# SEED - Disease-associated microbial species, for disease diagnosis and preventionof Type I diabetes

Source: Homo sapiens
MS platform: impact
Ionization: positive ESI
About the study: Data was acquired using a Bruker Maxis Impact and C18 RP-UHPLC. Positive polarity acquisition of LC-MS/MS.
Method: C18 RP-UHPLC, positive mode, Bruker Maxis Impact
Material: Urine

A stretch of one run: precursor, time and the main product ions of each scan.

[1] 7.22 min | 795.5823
793.565:5 795.582:999

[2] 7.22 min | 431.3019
89.065:40 133.092:46 207.066:61 233.083:54 251.095:94 252.097:30 277.111:83 296.209:25 321.140:57 406.280:75 406.782:57 428.293:726 428.795:577 429.247:30 429.301:284 429.339:999 429.799:41 431.302:769

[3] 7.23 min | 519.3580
89.064:20 133.092:25 144.085:13 166.101:8 177.119:15 289.177:7 333.204:11 516.350:97 516.852:78 517.396:328 517.853:10 519.359:999

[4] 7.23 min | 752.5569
751.554:999 752.558:340

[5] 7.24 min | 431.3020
89.064:50 133.093:50 207.064:66 227.113:25 233.081:64 251.092:114 274.193:23 277.110:75 303.129:21 321.140:31 406.282:63 406.781:48 428.293:622 428.795:652 429.300:249 429.340:999 429.798:55 431.302:869

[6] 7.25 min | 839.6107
133.093:5 837.594:13 839.611:999

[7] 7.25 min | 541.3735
89.064:15 133.093:33 144.084:17 166.099:7 177.121:18 188.114:7 221.149:9 251.092:7 289.177:10 333.205:12 375.217:8 377.233:7 487.385:7 538.364:104 538.867:61 539.369:28 539.872:9 541.373:999

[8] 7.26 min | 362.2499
161.074:72 163.037:62 181.048:57 183.089:55 189.053:48 207.065:167 227.116:44 233.081:124 249.127:33 251.093:216 271.145:36 277.111:184 295.125:35 303.129:50 321.136:61 340.237:157 340.738:64 362.251:999

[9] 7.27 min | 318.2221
105.039:61 145.024:65 149.067:139 150.071:90 161.074:119 163.036:113 181.049:101 183.089:163 189.053:107 205.101:71 207.064:310 225.077:57 227.116:117 233.082:197 251.092:383 277.110:294 296.209:154 318.223:999

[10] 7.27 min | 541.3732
89.065:30 133.093:34 144.084:13 166.099:8 177.122:23 221.151:6 251.093:5 289.177:10 318.224:7 333.205:13 363.179:5 487.385:6 525.320:6 538.366:109 538.867:70 539.367:33 539.871:8 541.373:999

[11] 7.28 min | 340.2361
105.038:159 161.074:55 163.037:75 163.083:101 181.046:60 183.087:59 189.053:54 207.065:236 225.078:45 227.115:43 233.083:190 249.130:89 251.093:281 277.110:217 318.224:150 318.724:50 321.137:79 340.237:999

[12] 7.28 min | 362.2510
161.073:50 163.035:71 181.048:58 183.087:67 189.053:56 205.103:42 207.065:187 225.078:43 233.082:148 249.131:44 251.093:243 271.147:45 277.110:209 318.224:51 321.139:94 340.238:181 340.742:38 362.251:999

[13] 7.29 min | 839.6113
133.093:6 837.595:19 839.611:999

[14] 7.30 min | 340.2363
105.038:138 161.074:108 163.037:95 163.084:130 181.047:79 183.087:73 189.052:68 207.064:158 225.076:50 227.116:56 233.082:150 249.131:55 251.093:308 277.111:215 318.223:99 318.722:51 321.137:71 340.237:999

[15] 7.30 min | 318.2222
105.039:57 149.068:125 150.072:126 161.075:275 163.037:141 181.046:118 183.088:148 189.053:129 205.103:80 207.065:241 225.074:70 227.118:94 233.081:146 251.093:466 277.109:240 296.209:142 296.712:84 318.223:999

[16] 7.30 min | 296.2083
81.073:92 95.090:94 126.050:90 141.134:124 145.024:116 161.074:330 163.036:274 181.047:169 183.088:265 189.055:168 205.102:287 207.065:470 225.076:154 233.083:344 251.092:669 274.191:80 277.111:363 296.208:999

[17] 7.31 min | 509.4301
71.089:127 85.105:299 89.064:717 90.068:113 133.092:999 177.121:324 251.092:161 274.193:108 277.111:122 289.176:120 296.207:128 327.218:118 362.252:287 362.756:207 475.328:94 483.313:151 483.817:106 507.351:263

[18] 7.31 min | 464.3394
71.089:201 85.106:339 89.064:952 133.093:999 177.122:449 233.083:162 251.094:292 296.207:142 318.223:719 318.727:237 333.206:229 355.232:390 373.245:167 389.277:167 439.284:219 450.381:156 461.313:232 462.311:160

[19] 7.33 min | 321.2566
145.025:155 161.073:91 163.036:307 181.047:113 183.088:112 189.052:126 205.098:103 207.064:458 208.069:82 233.081:234 234.085:90 251.093:292 277.110:250 296.708:106 318.220:128 318.725:999 319.225:409 321.259:401

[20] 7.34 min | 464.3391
71.089:185 85.105:220 89.064:938 133.094:999 177.121:376 233.081:163 251.094:196 252.180:219 283.191:163 318.222:277 318.729:144 333.206:252 355.235:160 389.281:150 415.298:150 439.286:148 461.320:194 462.316:186

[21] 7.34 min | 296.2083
95.090:96 139.059:104 141.135:92 145.026:140 148.063:108 161.074:316 163.037:294 181.048:130 183.088:207 189.054:159 205.101:177 207.064:503 225.076:177 233.083:372 251.093:568 274.194:158 277.111:370 296.209:999

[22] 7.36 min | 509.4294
71.088:104 85.106:169 89.064:960 133.092:999 134.096:115 177.121:407 207.063:99 208.151:98 217.154:112 274.194:195 296.208:105 327.219:143 333.208:93 340.236:88 362.250:462 362.752:191 483.313:114 507.352:118

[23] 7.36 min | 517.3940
89.063:16 133.091:15 144.084:8 177.120:10 221.152:6 251.095:6 333.211:7 355.236:8 377.231:6 515.268:5 515.378:27 517.396:999

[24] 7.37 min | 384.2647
161.071:43 163.036:30 181.048:30 183.086:35 207.065:146 233.082:102 251.092:186 277.109:146 293.160:35 321.136:63 337.224:32 355.235:131 356.238:36 362.250:119 362.752:64 365.165:37 373.245:88 384.265:999

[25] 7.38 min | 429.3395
189.051:5 207.065:13 218.109:6 233.081:15 251.092:15 274.193:5 277.112:13 321.136:7 337.185:5 355.233:8 373.244:5 406.278:19 406.783:11 427.317:8 429.340:999

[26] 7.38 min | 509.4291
71.090:212 85.106:335 89.064:841 133.093:999 177.121:429 183.220:121 207.060:122 251.088:139 274.195:150 289.178:162 296.208:212 318.219:163 327.220:116 362.250:415 362.754:126 483.313:167 483.817:137 507.350:200

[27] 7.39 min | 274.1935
100.995:117 137.019:98 139.059:244 145.025:319 148.064:127 161.073:831 163.036:630 181.047:449 183.088:640 189.054:262 207.065:999 208.068:97 210.982:77 225.077:205 233.082:613 251.094:881 252.178:99 274.193:938

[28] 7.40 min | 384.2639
161.074:41 163.037:39 181.046:33 189.052:60 207.064:96 227.116:38 233.081:84 249.131:27 251.093:199 271.143:35 277.109:113 293.160:39 321.140:68 355.235:26 362.251:108 362.754:44 365.167:54 384.266:999

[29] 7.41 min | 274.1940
119.008:188 139.057:217 145.024:202 148.065:223 161.074:691 163.036:652 181.048:557 183.087:600 189.053:376 192.969:305 207.065:952 210.978:343 225.077:202 228.990:865 233.082:711 251.093:999 257.058:252 274.194:924

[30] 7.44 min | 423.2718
134.991:112 153.003:456 162.988:339 180.999:999 182.002:48 199.010:164 237.065:47

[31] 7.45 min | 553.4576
71.089:66 85.106:178 89.064:766 99.121:69 113.138:62 133.092:999 134.097:90 177.121:488 178.124:60 183.221:94 296.208:190 318.224:115 340.237:839 340.738:328 362.251:65 487.384:64 504.357:98 551.370:159

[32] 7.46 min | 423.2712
134.991:112 153.003:435 162.988:332 180.999:999 182.003:45 199.010:157 237.064:50

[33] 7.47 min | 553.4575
71.088:83 85.105:154 89.064:757 90.068:73 113.139:85 127.153:75 133.093:999 177.121:276 183.220:110 221.149:79 274.194:66 296.207:167 318.221:163 340.237:879 340.737:338 341.239:110 504.352:126 551.368:216

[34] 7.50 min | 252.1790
100.996:326 113.043:101 119.007:332 126.050:243 135.055:225 137.018:290 139.059:512 145.022:119 148.063:259 161.073:704 163.035:989 181.047:705 189.054:278 207.065:999 225.078:206 228.993:206 233.081:594 252.178:321

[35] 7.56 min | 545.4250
487.383:16 503.350:8 543.406:14 545.425:999

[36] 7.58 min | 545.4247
487.383:17 503.351:10 543.355:8 543.413:25 545.425:999

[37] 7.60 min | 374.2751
81.074:75 89.064:67 93.074:43 95.088:45 105.039:47 109.106:46 131.008:247 133.092:42 149.020:267 149.066:182 167.032:134 197.128:41 206.135:66 319.209:220 320.208:46 337.221:999 338.223:152 355.230:149

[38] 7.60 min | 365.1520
105.040:54 116.992:50 149.020:109 159.003:53 181.048:88 207.064:195 233.082:57 275.197:56 277.106:69 321.243:117 337.218:149 362.244:85 362.749:75 365.153:999

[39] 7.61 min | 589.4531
409.368:8 547.376:11 551.359:10 587.436:27 589.453:999

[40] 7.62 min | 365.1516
149.020:98 181.045:101 189.050:74 204.149:90 207.067:119 233.085:67 245.081:60 251.092:78 275.202:69 277.104:71 321.242:143 322.239:85 337.222:127 339.250:71 362.253:68 362.743:129 363.240:112 365.153:999

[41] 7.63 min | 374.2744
81.073:55 89.062:35 95.090:67 109.106:39 131.007:197 149.018:301 149.067:98 167.030:159 197.128:68 206.133:63 223.059:36 263.249:40 319.211:164 320.212:33 337.219:999 338.224:139 355.231:172 356.235:48

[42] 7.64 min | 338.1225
95.089:136 189.052:153 207.062:219 233.079:252 251.088:225 277.109:219 321.137:170 338.122:999

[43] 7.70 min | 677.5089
337.119:57 338.122:11 365.151:102 366.155:21 674.465:5 675.485:14 677.508:999

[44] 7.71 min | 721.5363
365.152:6 405.361:5 718.479:6 719.478:11 721.537:999

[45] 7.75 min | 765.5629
337.118:10 762.486:6 762.562:10 763.500:11 765.563:999

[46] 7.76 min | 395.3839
81.073:263 95.089:324 107.091:165 109.105:149 117.075:260 119.093:172 131.092:287 133.107:456 145.107:882 146.110:142 147.123:488 157.108:229 159.124:999 161.142:207 173.140:275 199.159:156 213.172:229 395.383:668

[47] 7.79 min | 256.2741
88.079:142 102.095:131 234.947:50 252.959:43 256.275:999

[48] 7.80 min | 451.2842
133.093:35 163.114:21 187.154:20 205.167:59 206.171:23 215.152:35 229.169:58 230.174:16 233.162:60 239.161:20 323.271:24 395.222:97 435.341:27 448.324:40 449.267:30 449.300:31 449.340:102 451.285:999

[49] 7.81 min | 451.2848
89.063:27 133.089:25 147.123:22 163.118:22 187.156:20 205.168:60 215.153:20 229.167:81 233.161:56 247.178:21 395.220:110 396.226:19 435.342:47 436.343:24 448.327:38 449.287:38 449.338:88 451.285:999

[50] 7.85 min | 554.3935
117.095:7 133.088:12 177.119:6 493.346:5 551.299:7 551.385:29 551.889:13 552.380:24 554.393:999

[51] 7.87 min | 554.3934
133.092:10 177.119:6 203.117:5 331.218:6 389.270:5 551.390:42 551.894:13 552.399:14 554.394:999

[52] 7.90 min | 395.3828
81.074:220 95.089:253 105.074:187 107.089:169 109.106:171 117.074:158 131.090:271 133.107:438 145.108:999 147.123:496 157.108:260 159.123:763 161.139:186 173.139:257 185.140:151 199.156:178 213.173:146 395.383:638

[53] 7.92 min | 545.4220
175.142:6 313.214:6 331.223:6 337.117:14 389.265:7 447.307:7 505.352:5 543.356:12 543.404:16 545.422:999

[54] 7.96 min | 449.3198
321.253:27 339.235:19 446.256:20 447.321:118 449.320:999

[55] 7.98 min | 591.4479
411.378:999 412.382:351 413.386:46 429.391:36 589.450:591 591.453:46

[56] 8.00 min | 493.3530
89.062:30 95.089:23 155.015:23 211.105:31 339.235:108 340.235:45 357.236:34 395.261:53 411.379:120 412.385:40 439.209:173 440.211:32 441.236:23 449.319:227 450.322:135 451.334:38 491.353:454 493.347:999

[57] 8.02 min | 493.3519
133.093:16 339.235:59 357.246:36 363.185:28 365.128:16 365.202:24 383.144:28 395.259:22 411.378:35 439.208:96 440.219:30 441.230:27 449.323:108 450.326:88 451.334:15 490.400:16 491.353:355 493.346:999

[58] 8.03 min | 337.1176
319.203:24 327.239:24 335.195:61 337.117:999

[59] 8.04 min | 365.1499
135.122:29 243.105:53 319.206:64 337.219:245 338.221:41 355.232:42 363.191:24 365.150:999

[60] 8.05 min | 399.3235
105.035:36 121.105:42 131.004:52 135.126:36 149.019:33 149.067:34 163.081:37 311.306:42 321.222:50 339.232:324 340.240:42 397.303:74 399.323:999

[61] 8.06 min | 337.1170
335.198:77 337.117:999

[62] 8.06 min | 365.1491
163.081:23 243.113:62 319.206:35 320.210:24 337.219:103 338.222:52 349.210:24 355.228:26 363.235:27 365.150:999

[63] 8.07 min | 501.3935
321.222:7 339.234:49 340.237:9 357.244:17 498.296:12 499.318:5 499.365:21 501.394:999

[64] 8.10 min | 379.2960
131.006:282 135.118:86 149.018:288 167.030:88 223.059:156 244.160:100 319.203:77 321.222:136 322.225:75 337.219:426 338.215:89 339.234:999 340.237:450 343.225:143 357.243:404 358.248:185 377.286:97 379.294:334

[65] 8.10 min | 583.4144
117.094:5 133.093:7 267.169:7 339.232:11 376.287:26 376.792:14 447.305:7 580.405:12 580.924:6 581.310:13 581.375:18 583.414:999

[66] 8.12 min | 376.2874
112.033:101 121.039:50 121.104:54 131.005:205 135.121:44 149.017:249 149.066:224 167.030:121 223.056:162 244.158:76 265.268:47 321.220:141 339.233:999 340.237:229 341.241:55 357.244:410 358.247:90 376.287:53

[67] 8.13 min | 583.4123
175.140:7 214.148:5 244.158:5 267.169:6 376.289:17 580.406:16 580.917:5 581.325:8 581.390:15 583.414:999

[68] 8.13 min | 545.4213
191.112:15 209.088:53 233.123:19 249.156:17 337.116:30 339.236:16 542.364:14 542.475:14 543.288:13 543.356:36 543.405:81 545.421:999

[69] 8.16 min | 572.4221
117.097:175 157.108:89 158.126:80 167.080:61 175.138:103 227.136:76 261.142:82 313.212:145 331.217:116 337.119:67 365.151:95 371.253:123 389.266:111 447.308:269 505.348:128 563.393:96 569.421:999 570.424:521

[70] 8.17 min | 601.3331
177.036:31 179.075:138 259.044:158 315.109:424 316.112:55 427.202:19 443.196:39 471.193:111 472.197:21 499.260:104 500.263:28 501.278:44 527.258:171 528.259:52 545.268:156 546.272:47 599.434:30 601.332:999

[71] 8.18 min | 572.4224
117.095:145 133.091:56 167.072:79 175.139:95 255.164:55 261.134:73 313.289:60 337.113:112 365.147:70 368.363:55 369.367:112 389.261:112 447.311:157 505.354:102 563.397:82 569.421:999 569.898:76 570.427:524

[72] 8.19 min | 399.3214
337.112:80 397.309:215 397.346:73 399.324:999

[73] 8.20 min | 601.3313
177.035:28 179.075:132 259.044:172 315.108:411 316.112:53 427.201:22 443.197:36 445.212:17 471.191:100 472.196:25 499.261:103 500.264:37 501.275:51 527.256:166 528.259:44 545.267:160 546.273:49 601.333:999

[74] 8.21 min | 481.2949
95.088:25 425.231:123 426.230:29 478.355:44 479.288:30 479.345:156 481.293:999
